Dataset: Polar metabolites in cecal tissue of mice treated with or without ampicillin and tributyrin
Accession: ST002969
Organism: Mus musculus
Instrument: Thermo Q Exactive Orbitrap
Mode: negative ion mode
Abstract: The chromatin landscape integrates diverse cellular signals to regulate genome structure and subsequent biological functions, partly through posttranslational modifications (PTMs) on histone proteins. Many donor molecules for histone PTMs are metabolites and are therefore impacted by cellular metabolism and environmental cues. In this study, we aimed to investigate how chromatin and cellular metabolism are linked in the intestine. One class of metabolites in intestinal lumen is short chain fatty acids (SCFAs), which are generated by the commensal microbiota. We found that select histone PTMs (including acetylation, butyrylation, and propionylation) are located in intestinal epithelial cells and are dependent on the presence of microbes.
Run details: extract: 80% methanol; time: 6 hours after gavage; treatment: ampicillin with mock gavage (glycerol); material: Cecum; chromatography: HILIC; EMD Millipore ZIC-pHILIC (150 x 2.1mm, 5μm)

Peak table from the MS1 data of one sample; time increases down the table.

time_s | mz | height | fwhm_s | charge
304 | 198.078 | 1.3e5 | 7 | -
304 | 162.067 | 1.2e5 | 7 | -
304 | 135.068 | 1.1e5 | 7 | -
304 | 116.025 | 1.1e5 | 7 | -
304 | 189.078 | 1.1e5 | 6 | -
304 | 213.089 | 1.1e5 | 6 | -
304 | 104.026 | 1.1e5 | 7 | -
304 | 93.009 | 1.1e5 | 9 | -
304 | 160.063 | 9.7e4 | 6 | -
304 | 137.036 | 9.7e4 | 27 | -
304 | 174.078 | 9.7e4 | 7 | -
304 | 146.036 | 9.3e4 | 7 | -
304 | 202.073 | 9.3e4 | 6 | -
304 | 162.078 | 9.0e4 | 7 | -
304 | 94.041 | 8.6e4 | 6 | -
304 | 119.061 | 8.6e4 | 7 | -
304 | 158.047 | 7.9e4 | 6 | -
304 | 123.068 | 7.4e4 | 6 | -
304 | 158.072 | 7.3e4 | 6 | -
304 | 190.073 | 7.1e4 | 7 | -
304 | 184.063 | 6.8e4 | 7 | -
304 | 191.057 | 6.7e4 | 7 | -
304 | 135.031 | 6.5e4 | 7 | -
304 | 119.025 | 6.5e4 | 7 | -
304 | 89.015 | 6.5e4 | 6 | -
304 | 160.052 | 6.5e4 | 7 | -
304 | 200.094 | 6.1e4 | 7 | -
304 | 166.062 | 6.1e4 | 11 | -
304 | 216.089 | 5.9e4 | 6 | -
304 | 135.056 | 5.8e4 | 7 | -
304 | 117.020 | 5.5e4 | 6 | -
304 | 127.051 | 5.1e4 | 37 | -
304 | 119.036 | 5.1e4 | 9 | -
304 | 203.093 | 4.9e4 | 7 | -
304 | 164.083 | 4.9e4 | 6 | -
304 | 147.031 | 4.9e4 | 7 | -
304 | 111.056 | 4.8e4 | 7 | -
304 | 93.046 | 4.6e4 | 7 | -
304 | 225.089 | 4.6e4 | 9 | -
304 | 156.057 | 4.5e4 | 6 | -
304 | 84.020 | 4.4e4 | 21 | -
304 | 164.047 | 4.3e4 | 17 | -
304 | 151.062 | 4.0e4 | 6 | -
304 | 146.047 | 4.0e4 | 11 | -
304 | 120.020 | 4.0e4 | 15 | -
304 | 139.051 | 3.6e4 | 15 | -
304 | 152.083 | 3.6e4 | 7 | -
304 | 116.035 | 3.3e4 | 54 | -
305 | 465.304 | 5.1e4 | 45 | 1
306 | 141.019 | 4.8e4 | 57 | -
307 | 487.412 | 5.5e4 | 24 | 1
307 | 457.401 | 5.2e4 | 22 | -
307 | 729.564 | 3.6e4 | 69 | 1
307 | 822.577 | 3.2e4 | 60 | -
308 | 235.121 | 4.7e4 | 30 | -
308 | 129.092 | 3.6e4 | 45 | -
310 | 122.036 | 1.5e5 | 6 | -
310 | 93.009 | 5.7e4 | 9 | -
310 | 328.162 | 5.7e4 | 39 | -
310 | 806.582 | 4.1e4 | 63 | -
312 | 114.936 | 1.1e5 | 8 | -
312 | 61.007 | 4.6e4 | 9 | -
312 | 117.929 | 3.6e4 | 22 | -
314 | 774.545 | 5.2e4 | 60 | -
316 | 143.108 | 6.4e4 | 78 | -
316 | 97.030 | 5.1e4 | 52 | -
316 | 285.040 | 3.9e4 | 15 | -
317 | 61.008 | 1.5e5 | 15 | -
319 | 121.030 | 1.3e5 | 35 | -
320 | 792.544 | 4.6e4 | 56 | -
321 | 114.936 | 1.3e5 | 7 | -
321 | 242.070 | 9.1e4 | 22 | -
323 | 61.008 | 1.4e5 | 6 | -
323 | 99.045 | 3.9e4 | 24 | -
323 | 60.962 | 3.2e4 | 17 | -
323 | 633.139 | 6.3e4 | 20 | 1
325 | 398.007 | 1.2e5 | 19 | -
325 | 432.981 | 9.2e4 | 19 | -
325 | 400.998 | 3.4e4 | 19 | -
325 | 461.997 | 1.7e5 | 22 | 1
327 | 111.009 | 1.9e5 | 22 | -
327 | 60.978 | 1.4e5 | 11 | -
327 | 93.009 | 9.7e4 | 9 | -
327 | 143.035 | 8.5e4 | 17 | -
327 | 430.984 | 8.1e4 | 21 | -
327 | 254.080 | 5.9e4 | 17 | -
327 | 113.061 | 4.6e4 | 17 | -
327 | 379.012 | 3.7e4 | 15 | -
327 | 94.041 | 3.5e4 | 7 | -
327 | 61.054 | 3.4e4 | 39 | -
327 | 748.112 | 1.8e5 | 19 | 1
327 | 793.019 | 1.0e5 | 17 | 1
327 | 563.016 | 8.1e4 | 20 | -
327 | 565.013 | 7.4e4 | 17 | -
327 | 791.022 | 6.0e4 | 15 | 1
327 | 512.943 | 5.5e4 | 24 | 1
327 | 600.049 | 4.9e4 | 22 | 1
327 | 797.013 | 3.7e4 | 17 | -
329 | 399.001 | 2.8e5 | 22 | 1
329 | 144.955 | 2.8e5 | 26 | -
329 | 157.051 | 2.2e5 | 13 | -
329 | 202.108 | 1.8e5 | 28 | 1
329 | 114.020 | 1.1e5 | 80 | -
329 | 84.020 | 5.0e4 | 11 | -
329 | 104.026 | 5.0e4 | 15 | -
329 | 190.073 | 4.7e4 | 22 | -
329 | 108.040 | 4.5e4 | 34 | -
329 | 434.978 | 3.9e4 | 19 | -
329 | 146.036 | 3.8e4 | 13 | -
329 | 117.020 | 3.5e4 | 22 | -
329 | 166.081 | 3.4e4 | 34 | -
329 | 119.025 | 3.3e4 | 34 | -
329 | 477.104 | 6.0e4 | 28 | 1
329 | 567.009 | 3.8e4 | 22 | -
331 | 270.125 | 1.4e5 | 22 | 1
331 | 269.045 | 9.6e4 | 15 | -
331 | 261.134 | 9.5e4 | 15 | -
331 | 350.098 | 8.8e4 | 19 | -
331 | 314.114 | 7.4e4 | 17 | -
331 | 206.082 | 5.7e4 | 32 | -
331 | 60.931 | 4.5e4 | 9 | -
331 | 749.011 | 2.8e5 | 11 | 1
331 | 544.963 | 2.7e5 | 20 | 1
331 | 613.032 | 5.1e4 | 17 | -
331 | 559.190 | 3.6e4 | 19 | -
332 | 173.997 | 1.7e5 | 11 | 2
332 | 233.039 | 8.6e4 | 20 | -
333 | 617.273 | 1.7e5 | 24 | 1
333 | 615.029 | 4.3e4 | 15 | -
333 | 585.306 | 3.9e4 | 22 | -
333 | 585.341 | 3.8e4 | 22 | -
334 | 72.993 | 1.0e5 | 9 | -
334 | 135.068 | 6.2e4 | 22 | -
334 | 217.017 | 5.4e4 | 20 | -
334 | 150.031 | 5.3e4 | 13 | -
334 | 119.061 | 4.9e4 | 20 | -
334 | 152.046 | 3.6e4 | 13 | -
335 | 870.587 | 5.1e4 | 73 | -
335 | 697.211 | 4.8e4 | 19 | 1
335 | 522.119 | 4.4e4 | 20 | -
335 | 470.139 | 4.0e4 | 20 | -
336 | 60.977 | 1.4e5 | 15 | -
336 | 132.049 | 6.2e4 | 20 | -
336 | 247.574 | 5.6e4 | 21 | -
336 | 180.016 | 5.3e4 | 24 | -
336 | 235.062 | 4.4e4 | 11 | -
336 | 517.229 | 1.5e5 | 24 | 1
336 | 507.223 | 9.5e4 | 21 | 1
336 | 665.283 | 5.0e4 | 35 | -
338 | 111.009 | 2.0e5 | 11 | -
338 | 453.286 | 1.6e5 | 70 | 1
338 | 469.136 | 1.6e5 | 24 | -
340 | 66.010 | 2.3e5 | 9 | -
340 | 247.072 | 2.1e5 | 20 | -
340 | 131.036 | 1.6e5 | 34 | -
340 | 122.036 | 1.4e5 | 22 | -
340 | 93.009 | 1.1e5 | 7 | -
340 | 198.078 | 6.9e4 | 15 | -
340 | 84.020 | 5.3e4 | 13 | -
340 | 162.078 | 4.0e4 | 22 | -
340 | 80.025 | 4.0e4 | 11 | -
340 | 225.089 | 3.9e4 | 7 | -
340 | 160.052 | 3.8e4 | 13 | -
340 | 160.063 | 3.5e4 | 11 | -
340 | 526.307 | 4.2e4 | 24 | -
340 | 583.325 | 3.5e4 | 20 | -
342 | 69.009 | 1.8e5 | 7 | -
342 | 236.093 | 1.2e5 | 20 | -
342 | 150.067 | 1.2e5 | 47 | -
342 | 67.030 | 8.4e4 | 9 | -
342 | 322.123 | 8.2e4 | 22 | -
342 | 94.005 | 6.5e4 | 9 | -
342 | 104.026 | 5.8e4 | 19 | -
342 | 191.057 | 4.6e4 | 19 | -
342 | 135.031 | 4.2e4 | 24 | -
342 | 97.004 | 4.1e4 | 34 | -
342 | 138.031 | 4.1e4 | 26 | -
342 | 213.089 | 3.6e4 | 22 | -
342 | 185.082 | 3.3e4 | 17 | -
342 | 526.996 | 1.5e5 | 22 | -
342 | 507.151 | 1.0e5 | 21 | 1
342 | 495.152 | 9.5e4 | 24 | 1
342 | 520.268 | 5.7e4 | 22 | 1
342 | 663.268 | 3.5e4 | 28 | 1
342 | 615.317 | 3.3e4 | 43 | 1
344 | 114.936 | 1.5e5 | 15 | -
344 | 180.046 | 5.4e4 | 21 | -
344 | 159.103 | 5.0e4 | 22 | -
344 | 110.044 | 4.1e4 | 28 | -
344 | 360.239 | 3.9e4 | 19 | -
344 | 115.015 | 3.6e4 | 32 | -
344 | 572.326 | 5.8e4 | 19 | 1
344 | 593.273 | 4.6e4 | 21 | 1
345 | 60.978 | 9.9e4 | 11 | -
346 | 609.365 | 3.8e4 | 24 | 1
346 | 573.295 | 3.5e4 | 21 | -
347 | 138.056 | 5.0e4 | 21 | -
347 | 97.066 | 4.4e4 | 22 | -
348 | 569.273 | 7.1e4 | 21 | 1
348 | 528.263 | 5.4e4 | 42 | 1
348 | 557.310 | 4.2e4 | 17 | 1
349 | 131.071 | 1.3e5 | 26 | -
349 | 61.008 | 1.3e5 | 13 | -
349 | 200.129 | 5.0e4 | 13 | -
349 | 519.245 | 1.0e5 | 25 | 1
349 | 593.188 | 6.7e4 | 19 | 1
349 | 455.121 | 4.2e4 | 23 | -
351 | 227.056 | 8.5e4 | 21 | -
351 | 512.269 | 6.8e4 | 24 | 1
351 | 459.093 | 3.2e4 | 19 | 1
353 | 96.960 | 3.0e5 | 24 | -
353 | 232.000 | 4.8e4 | 11 | -
353 | 177.078 | 4.6e4 | 37 | -
353 | 299.008 | 4.3e4 | 19 | -
353 | 152.046 | 3.5e4 | 36 | -
353 | 315.189 | 3.3e4 | 15 | -
353 | 503.195 | 4.6e4 | 15 | 1
355 | 377.197 | 8.6e4 | 17 | 1
355 | 72.992 | 8.3e4 | 8 | -
355 | 93.009 | 6.4e4 | 11 | -
355 | 79.957 | 5.3e4 | 28 | -
355 | 138.020 | 4.5e4 | 103 | -
355 | 765.443 | 3.1e5 | 25 | 1
355 | 579.322 | 7.7e4 | 25 | 1
355 | 521.130 | 4.7e4 | 17 | 1
355 | 565.250 | 3.5e4 | 23 | 1
355 | 570.309 | 3.4e4 | 17 | 1
357 | 112.052 | 2.4e5 | 84 | -
357 | 114.936 | 1.4e5 | 9 | -
357 | 204.981 | 1.2e5 | 19 | -
357 | 240.064 | 1.0e5 | 19 | -
357 | 151.012 | 6.0e4 | 19 | -
357 | 125.991 | 5.6e4 | 21 | -
357 | 481.137 | 3.3e4 | 25 | 1
359 | 72.991 | 2.1e5 | 23 | -
359 | 61.008 | 1.2e5 | 8 | -
359 | 309.643 | 3.6e4 | 9 | -
359 | 133.002 | 3.3e4 | 11 | -
359 | 600.049 | 6.2e4 | 15 | 1
359 | 625.360 | 3.5e4 | 27 | -
360 | 112.017 | 2.4e5 | 11 | -
360 | 126.002 | 1.1e5 | 21 | -
360 | 220.077 | 7.7e4 | 30 | -
360 | 208.986 | 7.3e4 | 21 | -
360 | 111.057 | 6.4e4 | 11 | -
360 | 110.982 | 6.1e4 | 11 | -
360 | 125.024 | 5.4e4 | 32 | -
360 | 117.929 | 4.4e4 | 38 | -
360 | 220.018 | 4.4e4 | 226 | -
360 | 120.012 | 3.8e4 | 11 | -
360 | 254.062 | 3.3e4 | 13 | -
361 | 793.439 | 1.8e5 | 25 | 1
361 | 553.306 | 1.5e5 | 23 | 1
362 | 116.929 | 3.1e5 | 57 | -
362 | 216.070 | 2.0e5 | 38 | 1
362 | 220.049 | 9.7e4 | 17 | 2
362 | 64.970 | 3.3e4 | 11 | -
364 | 66.010 | 2.7e5 | 8 | -
364 | 69.009 | 1.6e5 | 17 | -
364 | 128.018 | 1.0e5 | 21 | -
364 | 93.009 | 9.5e4 | 10 | -
364 | 72.993 | 9.2e4 | 19 | -
364 | 229.039 | 7.8e4 | 21 | -
364 | 67.030 | 7.2e4 | 23 | -
364 | 150.031 | 4.9e4 | 19 | -
364 | 168.999 | 4.8e4 | 17 | -
364 | 236.005 | 3.7e4 | 29 | -
364 | 212.094 | 3.2e4 | 13 | -
365 | 445.114 | 5.4e4 | 17 | 1
365 | 441.105 | 3.8e4 | 21 | 1
366 | 364.997 | 2.5e5 | 15 | 1
366 | 269.045 | 1.7e5 | 15 | 1
366 | 117.056 | 1.6e5 | 54 | -
366 | 142.026 | 8.4e4 | 13 | -
366 | 215.050 | 5.2e4 | 44 | -
366 | 117.997 | 5.0e4 | 23 | -
366 | 315.189 | 3.5e4 | 11 | -
367 | 581.336 | 9.9e4 | 34 | 1
368 | 61.008 | 1.2e5 | 10 | -
368 | 115.004 | 3.8e4 | 42 | -
370 | 111.009 | 2.8e5 | 40 | 1
370 | 83.991 | 3.5e4 | 19 | -
370 | 103.040 | 3.2e4 | 15 | -
372 | 121.052 | 2.9e5 | 8 | -
372 | 133.052 | 2.6e5 | 8 | -
372 | 130.041 | 2.2e5 | 8 | -
372 | 148.052 | 1.9e5 | 8 | -
372 | 220.065 | 1.9e5 | 17 | 1
372 | 157.052 | 1.9e5 | 8 | -
372 | 163.062 | 1.7e5 | 8 | -
372 | 122.036 | 1.7e5 | 8 | -
372 | 150.067 | 1.6e5 | 8 | -
372 | 147.068 | 1.5e5 | 8 | -
372 | 108.020 | 1.4e5 | 8 | -
372 | 186.078 | 1.3e5 | 8 | -
372 | 90.010 | 1.3e5 | 8 | -
372 | 138.067 | 1.3e5 | 6 | -
372 | 173.083 | 1.0e5 | 8 | -
372 | 96.057 | 1.0e5 | 17 | -
372 | 121.041 | 9.7e4 | 8 | -
372 | 172.063 | 9.4e4 | 8 | -
372 | 175.062 | 8.7e4 | 8 | -
372 | 177.078 | 8.5e4 | 8 | -
372 | 116.025 | 8.4e4 | 8 | -
372 | 162.067 | 7.8e4 | 8 | -
372 | 192.067 | 7.5e4 | 21 | -
372 | 198.078 | 7.5e4 | 8 | -
372 | 104.026 | 7.0e4 | 8 | -
372 | 189.078 | 6.5e4 | 8 | -
372 | 187.062 | 6.1e4 | 23 | -
372 | 160.063 | 5.9e4 | 8 | -
372 | 117.020 | 5.8e4 | 6 | -
372 | 184.062 | 5.4e4 | 8 | -
372 | 161.083 | 5.2e4 | 6 | -
372 | 97.004 | 5.2e4 | 10 | -
372 | 123.020 | 5.1e4 | 17 | -
372 | 183.067 | 4.6e4 | 8 | -
372 | 160.052 | 4.5e4 | 10 | -
372 | 210.078 | 4.1e4 | 8 | -
372 | 133.041 | 4.0e4 | 6 | -
372 | 202.073 | 3.9e4 | 6 | -
372 | 133.060 | 3.8e4 | 8 | -
372 | 85.004 | 3.7e4 | 27 | -
372 | 228.071 | 3.4e4 | 17 | -
372 | 201.077 | 3.3e4 | 59 | -
372 | 200.094 | 3.3e4 | 8 | -
374 | 333.028 | 1.7e5 | 21 | -
374 | 263.044 | 5.1e4 | 17 | -
374 | 164.047 | 4.4e4 | 15 | -
374 | 139.051 | 3.8e4 | 13 | -
374 | 227.202 | 3.3e4 | 56 | -
376 | 158.082 | 1.1e5 | 29 | -
376 | 153.023 | 3.5e4 | 23 | -
378 | 194.013 | 1.3e5 | 33 | -
378 | 114.936 | 1.3e5 | 35 | -
378 | 407.280 | 6.1e4 | 44 | -
378 | 119.976 | 5.2e4 | 21 | -
378 | 367.103 | 4.1e4 | 27 | -
378 | 349.105 | 3.6e4 | 19 | -
380 | 461.109 | 4.2e4 | 17 | 1
381 | 348.102 | 1.6e5 | 23 | -
381 | 61.008 | 1.4e5 | 10 | -
381 | 85.066 | 4.7e4 | 23 | -
381 | 142.051 | 3.8e4 | 29 | -
381 | 179.038 | 3.7e4 | 29 | -
381 | 253.051 | 3.2e4 | 19 | -
382 | 572.338 | 1.2e5 | 29 | 1
382 | 621.268 | 5.1e4 | 19 | 1
382 | 567.318 | 3.8e4 | 17 | 1
383 | 190.054 | 2.6e5 | 21 | -
383 | 188.093 | 1.6e5 | 25 | -
383 | 241.119 | 1.5e5 | 17 | 1
383 | 287.612 | 1.5e5 | 21 | 2
383 | 131.036 | 1.1e5 | 10 | -
383 | 93.009 | 6.0e4 | 10 | -
384 | 554.327 | 1.6e5 | 27 | 1
384 | 553.314 | 4.2e4 | 14 | -
385 | 141.019 | 4.6e4 | 42 | -
386 | 570.322 | 1.2e5 | 33 | 1
387 | 61.054 | 3.7e4 | 54 | -
388 | 552.312 | 1.7e5 | 31 | -
388 | 465.322 | 1.5e5 | 42 | 1
389 | 93.009 | 1.1e5 | 8 | -
389 | 172.063 | 8.7e4 | 8 | -
389 | 135.068 | 7.6e4 | 10 | -
389 | 191.057 | 7.0e4 | 25 | -
389 | 177.078 | 6.0e4 | 16 | -
389 | 162.067 | 6.0e4 | 10 | -
389 | 119.061 | 5.6e4 | 10 | -
389 | 108.040 | 4.9e4 | 6 | -
389 | 160.063 | 4.2e4 | 10 | -
389 | 120.020 | 3.9e4 | 12 | -
389 | 152.046 | 3.9e4 | 23 | -
389 | 94.041 | 3.9e4 | 10 | -
389 | 135.031 | 3.7e4 | 10 | -
389 | 135.056 | 3.4e4 | 14 | -
390 | 578.247 | 4.5e4 | 19 | 1
391 | 288.619 | 2.4e5 | 16 | 2
391 | 213.041 | 9.1e4 | 17 | 2
393 | 269.045 | 1.6e5 | 19 | 1
393 | 61.008 | 1.4e5 | 10 | -
395 | 72.993 | 1.3e5 | 14 | -
395 | 60.978 | 1.1e5 | 8 | -
395 | 173.046 | 5.6e4 | 83 | -
395 | 257.078 | 4.2e4 | 16 | -
395 | 117.929 | 3.7e4 | 31 | -
399 | 60.977 | 1.3e5 | 35 | -
399 | 233.012 | 3.5e4 | 23 | -
399 | 526.296 | 2.3e5 | 43 | 1
401 | 116.929 | 2.1e5 | 63 | -
401 | 544.307 | 1.7e5 | 45 | 1
401 | 553.301 | 7.8e4 | 25 | -
403 | 118.041 | 2.0e5 | 14 | -
403 | 133.052 | 1.9e5 | 10 | -
403 | 159.068 | 1.6e5 | 12 | -
403 | 131.036 | 1.6e5 | 14 | -
403 | 147.067 | 1.6e5 | 27 | -
403 | 157.052 | 1.5e5 | 10 | -
403 | 163.063 | 1.5e5 | 10 | -
403 | 149.047 | 1.3e5 | 23 | -
